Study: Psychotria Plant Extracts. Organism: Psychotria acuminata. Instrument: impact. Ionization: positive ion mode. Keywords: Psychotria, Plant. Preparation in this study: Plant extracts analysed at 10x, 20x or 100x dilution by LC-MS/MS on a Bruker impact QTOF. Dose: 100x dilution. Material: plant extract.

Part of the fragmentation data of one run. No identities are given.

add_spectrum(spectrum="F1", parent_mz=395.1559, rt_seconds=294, peaks=[(335.138,100),(248.130,44),(336.142,43),(247.122,35),(275.118,28),(292.123,20),(235.126,20),(307.142,17),(224.097,15),(233.112,15)])

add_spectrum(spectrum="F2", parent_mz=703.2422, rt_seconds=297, peaks=[(529.195,100),(349.154,43),(317.120,41),(144.084,32),(223.130,28),(350.169,24),(170.092,21),(304.117,21),(511.184,20),(289.136,18)])

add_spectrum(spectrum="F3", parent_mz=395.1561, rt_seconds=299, peaks=[(335.140,100),(247.122,52),(307.143,40),(248.131,26),(275.119,23),(336.140,22),(223.084,18),(245.104,15),(252.084,9),(246.122,8)])

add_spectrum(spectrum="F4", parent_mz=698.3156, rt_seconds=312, peaks=[(270.096,100),(222.072,16),(271.098,13),(240.086,13),(252.084,12),(208.090,11),(132.923,10),(272.113,9),(209.103,9),(222.096,8)])

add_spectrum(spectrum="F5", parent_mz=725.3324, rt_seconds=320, peaks=[(297.107,100),(298.093,51),(253.117,42),(182.083,31),(279.094,14),(280.080,14),(183.083,13),(725.331,11),(249.141,6),(299.094,6)])

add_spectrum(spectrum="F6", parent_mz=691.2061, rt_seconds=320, peaks=[(391.127,100),(409.140,77),(377.111,50),(359.102,45),(289.096,35),(121.031,28),(293.118,28),(235.109,28),(165.054,28),(360.105,23)])

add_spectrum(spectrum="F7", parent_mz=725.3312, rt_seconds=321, peaks=[(297.109,100),(182.081,36),(253.120,36),(298.096,35),(312.108,9),(280.084,9),(299.099,8),(254.119,7),(311.122,7),(279.098,7)])

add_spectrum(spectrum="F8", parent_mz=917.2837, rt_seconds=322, peaks=[(789.993,100),(677.971,56),(340.165,50),(409.130,50),(377.090,42),(401.216,42),(331.978,41),(565.963,41),(151.041,40),(433.951,40)])

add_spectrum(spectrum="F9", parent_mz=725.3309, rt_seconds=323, peaks=[(297.109,100),(298.094,93),(253.119,27),(182.082,27),(725.332,18),(183.083,12),(311.125,12),(280.084,12),(312.108,11),(299.097,11)])

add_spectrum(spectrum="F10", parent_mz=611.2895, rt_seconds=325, peaks=[(193.085,100),(133.066,30),(211.099,23),(266.137,20),(117.067,19),(401.209,19),(119.088,16),(183.106,16),(208.101,15),(194.090,15)])

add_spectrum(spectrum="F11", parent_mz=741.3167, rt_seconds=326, peaks=[(312.109,100),(311.121,49),(182.081,26),(267.133,25),(240.127,25),(313.109,21),(196.096,19),(241.126,16),(222.117,16),(130.049,15)])

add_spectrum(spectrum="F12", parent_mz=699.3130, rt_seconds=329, peaks=[(270.096,100),(271.102,25),(240.083,22),(235.112,19),(284.108,18),(170.103,12),(226.080,12),(253.097,11),(353.153,10),(181.052,10)])

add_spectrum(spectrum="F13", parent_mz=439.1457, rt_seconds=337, peaks=[(289.062,100),(181.075,68),(165.054,67),(421.138,67),(411.157,67),(273.101,58),(263.079,54),(289.096,53),(321.086,52),(180.071,50)])

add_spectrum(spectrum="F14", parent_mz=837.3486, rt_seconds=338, peaks=[(279.098,100),(235.109,43),(262.070,36),(164.072,25),(236.109,19),(280.107,19),(237.117,15),(432.117,14),(261.079,14),(211.093,13)])

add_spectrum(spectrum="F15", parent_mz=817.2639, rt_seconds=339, peaks=[(409.140,100),(410.144,31),(381.145,28),(363.134,14),(391.130,8),(382.148,7),(411.144,5),(395.124,4),(345.121,3),(336.124,3)])

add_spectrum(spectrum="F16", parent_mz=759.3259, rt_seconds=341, peaks=[(211.096,100),(141.055,73),(212.104,27),(551.157,24),(240.125,17),(180.106,16),(759.326,15),(208.097,15),(373.154,14),(387.176,14)])

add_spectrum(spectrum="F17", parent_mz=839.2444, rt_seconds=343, peaks=[(431.122,100),(432.122,29),(387.132,12),(409.138,9),(433.127,9),(388.137,6),(465.101,4),(381.144,3),(447.077,3),(673.165,2)])

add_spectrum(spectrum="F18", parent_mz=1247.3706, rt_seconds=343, peaks=[(431.120,100),(432.124,27),(409.139,12),(453.101,5),(433.122,5),(447.093,5),(410.138,4),(388.131,4),(434.120,3),(465.097,3)])

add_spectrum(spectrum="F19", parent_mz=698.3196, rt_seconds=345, peaks=[(270.097,100),(271.103,17),(208.097,16),(698.313,13),(258.127,13),(405.063,11),(209.102,10),(240.088,9),(272.097,9),(315.174,9)])

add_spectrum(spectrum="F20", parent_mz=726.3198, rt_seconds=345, peaks=[(298.093,100),(299.095,24),(297.110,24),(182.084,9),(312.102,9),(313.170,9),(252.087,7),(208.098,7),(253.116,6),(453.107,5)])

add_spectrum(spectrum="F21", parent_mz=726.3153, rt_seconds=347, peaks=[(298.094,100),(299.093,20),(182.081,13),(297.111,10),(253.113,6),(252.089,6),(280.081,5),(326.136,4),(254.100,4),(325.133,4)])

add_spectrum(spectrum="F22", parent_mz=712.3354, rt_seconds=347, peaks=[(284.113,100),(240.085,47),(285.117,40),(164.072,36),(241.089,17),(280.099,16),(254.088,13),(196.093,12),(222.113,12),(238.114,12)])

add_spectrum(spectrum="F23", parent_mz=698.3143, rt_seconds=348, peaks=[(270.096,100),(271.100,25),(208.093,18),(164.080,10),(196.086,10),(237.135,10),(316.202,10),(383.050,10),(273.128,10),(431.667,10)])

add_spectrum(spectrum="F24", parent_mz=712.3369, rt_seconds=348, peaks=[(284.112,100),(285.111,29),(240.087,26),(241.083,10),(222.073,9),(280.104,9),(525.132,9),(281.108,8),(227.089,8),(164.070,8)])

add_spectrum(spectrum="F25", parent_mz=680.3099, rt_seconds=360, peaks=[(252.087,100),(254.103,19),(253.091,13),(222.075,12),(190.085,12),(409.136,8),(182.079,7),(268.111,6),(323.156,6),(388.095,6)])

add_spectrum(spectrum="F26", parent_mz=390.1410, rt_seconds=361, peaks=[(180.069,100),(164.071,95),(226.073,60),(181.075,48),(286.135,46),(209.071,38),(317.124,36),(314.129,36),(208.058,33),(165.074,32)])

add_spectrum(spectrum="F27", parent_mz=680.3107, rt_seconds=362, peaks=[(252.086,100),(254.098,31),(190.089,21),(222.072,14),(281.124,13),(266.099,12),(253.090,11),(223.085,10),(164.067,10),(236.093,10)])

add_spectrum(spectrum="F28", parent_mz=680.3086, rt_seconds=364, peaks=[(252.086,100),(254.101,53),(190.088,17),(253.086,16),(222.075,16),(280.119,12),(191.087,11),(206.082,11),(132.080,10),(266.103,10)])

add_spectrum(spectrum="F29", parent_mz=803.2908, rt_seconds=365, peaks=[(272.149,100),(803.302,51),(317.132,28),(349.153,22),(273.156,17),(144.081,15),(164.074,14),(226.144,14),(240.121,14),(350.157,11)])

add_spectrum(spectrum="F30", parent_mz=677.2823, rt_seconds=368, peaks=[(252.087,100),(353.187,32),(515.239,30),(281.124,22),(190.086,16),(443.189,16),(208.098,16),(144.080,15),(354.190,15),(240.123,13)])
